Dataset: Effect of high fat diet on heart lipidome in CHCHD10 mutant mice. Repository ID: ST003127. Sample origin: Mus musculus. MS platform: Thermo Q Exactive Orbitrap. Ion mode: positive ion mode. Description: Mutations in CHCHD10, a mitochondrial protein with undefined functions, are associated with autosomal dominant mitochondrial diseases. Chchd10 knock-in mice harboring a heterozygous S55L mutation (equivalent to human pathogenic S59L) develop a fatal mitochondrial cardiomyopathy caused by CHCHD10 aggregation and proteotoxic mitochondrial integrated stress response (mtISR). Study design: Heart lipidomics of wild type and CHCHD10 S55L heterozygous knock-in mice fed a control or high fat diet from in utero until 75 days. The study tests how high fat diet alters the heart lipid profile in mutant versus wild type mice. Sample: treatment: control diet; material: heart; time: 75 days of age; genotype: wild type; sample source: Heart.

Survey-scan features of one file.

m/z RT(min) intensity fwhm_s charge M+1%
627.4075 6.22 3.1e5 10 - -
594.3745 6.24 9.2e5 9 - -
600.4666 6.24 8.2e5 12 - -
632.3915 6.24 3.3e5 9 - -
511.3871 6.26 1.1e6 8 - -
1023.7240 6.26 1.1e6 5 - -
1062.6855 6.26 5.3e5 6 - -
620.3910 6.26 3.0e5 19 - -
1079.7710 6.28 3.9e6 6 1 59
1056.7833 6.28 1.5e6 5 - -
527.3855 6.28 1.0e6 8 - -
619.3673 6.28 9.2e5 9 - -
1015.7422 6.28 8.8e5 5 - -
1078.7644 6.28 8.3e5 5 - -
566.3467 6.28 8.0e5 8 - -
420.3316 6.28 5.7e5 80 - -
1037.7242 6.28 5.4e5 6 - -
570.4564 6.28 4.6e5 56 - -
531.8420 6.28 4.3e5 7 - -
550.3513 6.28 3.8e5 8 - -
1072.7275 6.30 3.8e6 7 1 65
346.3326 6.30 1.1e6 8 - -
1049.7357 6.30 6.6e5 8 - -
1088.7014 6.30 5.5e5 5 - -
482.4047 6.30 5.0e5 67 - -
1095.7452 6.30 4.5e5 6 - -
489.3577 6.30 4.5e5 7 - -
660.4674 6.30 4.4e5 5 - -
684.5040 6.30 4.4e5 8 - -
641.3574 6.30 3.6e5 5 - -
1043.7017 6.32 2.8e6 6 1 52
556.4407 6.32 1.2e6 8 - -
1065.6845 6.32 1.1e6 7 1 52
613.3515 6.32 6.0e5 6 - -
636.3579 6.32 5.9e5 10 - -
504.3441 6.32 5.5e5 7 - -
1008.6995 6.32 5.4e5 5 - -
339.2887 6.32 4.6e5 10 - -
671.3385 6.32 4.0e5 8 - -
617.2980 6.32 3.6e5 8 - -
505.3475 6.32 3.1e5 11 - -
702.5347 6.32 2.7e5 11 - -
1030.6786 6.32 2.7e5 5 - -
286.3099 6.34 1.2e6 12 1 22
595.3164 6.34 1.2e6 10 - -
1004.6648 6.34 7.8e5 6 - -
983.6862 6.34 6.5e5 3 - -
982.6831 6.34 5.9e5 8 - -
612.3230 6.34 4.8e5 9 - -
636.4221 6.34 3.5e5 7 - -
598.3855 6.36 6.3e5 7 1 29
997.6216 6.36 4.3e5 6 1 69
1026.6474 6.36 3.4e5 9 - -
371.1009 6.36 2.8e5 6 - -
476.2742 6.38 3.8e6 8 1 22
436.2815 6.38 6.6e5 8 1 25
313.2731 6.38 5.8e5 8 1 20
667.3744 6.38 5.7e5 9 - -
492.2481 6.38 4.7e5 8 - -
907.5777 6.38 4.2e5 5 1 50
463.1306 6.38 4.0e5 7 - -
929.5580 6.38 3.4e5 5 - -
507.2857 6.38 3.2e5 6 - -
445.1201 6.38 3.2e5 7 - -
498.2560 6.40 1.0e6 7 - -
658.5089 6.40 2.7e5 37 - -
621.3323 6.42 2.8e6 11 1 34
512.4154 6.42 1.2e6 9 1 31
643.3141 6.42 8.2e5 12 1 35
608.3907 6.42 4.6e5 9 - -
415.3886 6.44 9.0e5 12 1 29
392.3125 6.46 1.2e6 11 1 23
940.6364 6.46 6.3e5 6 1 40
646.4073 6.46 3.4e5 14 1 37
326.3049 6.46 3.4e5 25 - -
962.6186 6.46 3.1e5 6 1 45
538.3494 6.48 9.0e5 8 1 26
408.2867 6.48 8.6e5 12 1 24
496.3983 6.48 6.0e5 14 - -
309.3258 6.48 4.7e5 8 1 23
666.4328 6.48 4.5e5 9 1 36
870.5480 6.48 4.4e5 38 1 59
438.3784 6.48 4.3e5 73 1 30
622.4067 6.48 4.2e5 9 1 42
354.3362 6.48 3.9e5 11 - -
564.3654 6.48 3.1e5 14 1 41
562.3473 6.48 2.7e5 6 - -
973.6958 6.50 4.5e6 7 1 50
995.6778 6.50 2.1e6 7 1 58
540.3655 6.50 1.1e6 7 1 30
1017.6586 6.50 8.7e5 6 1 54
1030.6804 6.50 4.5e5 7 1 65
1037.7240 6.50 4.3e5 7 1 55
593.2864 6.50 3.4e5 9 - -
619.5007 6.50 3.3e5 12 1 51
1008.6988 6.50 3.2e5 7 1 48
1039.6412 6.50 3.0e5 7 1 58
1011.6451 6.50 2.7e5 6 1 64
486.3456 6.52 4.6e6 8 - -
525.3082 6.52 2.8e6 7 - -
